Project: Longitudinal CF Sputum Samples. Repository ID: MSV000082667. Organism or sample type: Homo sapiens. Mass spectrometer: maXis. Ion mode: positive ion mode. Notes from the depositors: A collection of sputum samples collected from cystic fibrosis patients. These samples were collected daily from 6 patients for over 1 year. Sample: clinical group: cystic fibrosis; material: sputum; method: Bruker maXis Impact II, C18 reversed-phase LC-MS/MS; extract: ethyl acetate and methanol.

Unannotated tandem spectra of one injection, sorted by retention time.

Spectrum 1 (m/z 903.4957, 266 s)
903.492	100
477.267	54
589.330	20
633.354	13
560.330	12
213.159	12
843.956	11
489.258	10
899.679	9
187.113	9
848.414	9
478.269	8
901.349	8
836.775	8
901.427	7
200.156	7
588.331	7
398.207	7
640.848	7
808.883	7
883.293	7
590.368	7

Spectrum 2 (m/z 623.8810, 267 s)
622.027	100
187.144	14
302.173	4
157.095	3
355.152	3
601.378	3
600.231	3
272.160	3
565.636	3
620.317	3
504.765	2
339.998	2
515.562	2
620.124	2
559.773	2
122.047	2
535.151	2

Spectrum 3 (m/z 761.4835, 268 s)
761.482	100
610.904	77
187.144	66
215.141	60
654.421	56
302.169	54
513.337	54
611.398	48
654.919	41
611.898	27
571.295	23
752.464	19
231.170	19
752.971	18
369.211	17
303.182	17
627.422	16
739.510	16
184.072	16
655.918	15
655.420	15
588.876	13

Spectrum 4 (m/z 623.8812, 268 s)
622.029	100
187.145	18
215.139	6
302.169	4
623.878	4
201.130	4
185.092	3
569.325	3
217.085	3
157.097	3
132.105	3
280.170	3
337.092	3
621.571	2
470.269	2
272.185	2
329.198	2
534.772	2
316.246	2
456.242	2
380.059	2
527.985	2

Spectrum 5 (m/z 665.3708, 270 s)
173.128	100
201.123	38
428.285	26
591.339	17
587.325	16
202.127	13
592.352	13
665.371	12
442.252	11
288.153	11
260.199	9
325.189	8
443.271	8
174.128	7
604.840	7
570.292	7
645.333	7
446.239	7
457.754	7
212.100	7
488.249	6
531.290	6

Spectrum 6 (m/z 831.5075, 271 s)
831.503	100
229.154	56
187.142	32
302.166	23
730.771	19
731.101	18
215.140	17
760.477	16
829.161	14
216.146	13
759.807	13
760.134	13
761.395	10
731.448	10
825.191	10
825.512	9
760.796	9
328.147	9
669.021	9
444.271	9
802.389	9
614.786	8

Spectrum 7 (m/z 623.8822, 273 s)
622.028	100
187.144	24
215.139	9
302.174	6
188.147	4
456.243	4
286.135	4
261.142	3
86.100	3
169.145	3
243.132	3
623.875	3
216.136	3
548.603	3
136.078	3
258.155	3
132.103	3
143.119	3
201.122	2
541.341	2
223.162	2
619.524	2

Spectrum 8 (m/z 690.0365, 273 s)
215.140	100
634.834	11
541.342	11
620.833	9
343.160	9
456.241	9
585.325	8
428.216	8
586.324	8
166.084	7
419.705	7
202.083	7
670.386	7
244.130	7
343.197	6
652.356	6
688.294	6
543.331	6
216.145	6
287.096	6
486.251	5
684.953	5

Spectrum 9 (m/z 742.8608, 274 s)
742.863	100
333.122	39
564.320	32
315.111	19
668.564	14
118.092	14
739.842	14
104.061	14
620.308	12
562.231	12
551.259	11
737.683	11
664.319	11
205.109	11
732.642	11
733.851	10
736.760	10
740.991	10
436.227	10
452.190	10
569.152	10
612.792	10

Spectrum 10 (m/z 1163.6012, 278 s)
1163.600	100
864.411	12
975.688	9
1032.497	9
657.251	9
933.429	8
1054.728	8
774.396	8
802.399	8
486.061	7
988.985	7
1038.733	7
1033.498	7
919.412	6
292.100	6
365.185	6
1063.302	6
274.091	6
275.099	5
710.341	5
238.148	5
934.477	5

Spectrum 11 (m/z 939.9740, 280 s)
441.299	100
924.811	64
752.852	59
295.167	58
439.258	53
847.748	52
927.071	51
777.370	50
857.678	49
896.486	48
423.732	47
249.965	46
565.232	46
731.446	46
901.298	46
786.628	45
206.086	43
626.263	43
863.030	43
772.873	41
936.883	41
806.538	41

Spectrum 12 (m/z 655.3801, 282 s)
359.174	100
571.326	98
442.266	96
472.257	52
231.170	41
325.192	37
622.348	33
229.154	32
246.089	29
473.259	29
554.298	29
440.290	29
458.245	28
280.161	25
360.172	23
129.107	23
572.335	22
443.261	21
212.099	21
543.324	20
341.158	19
297.189	17
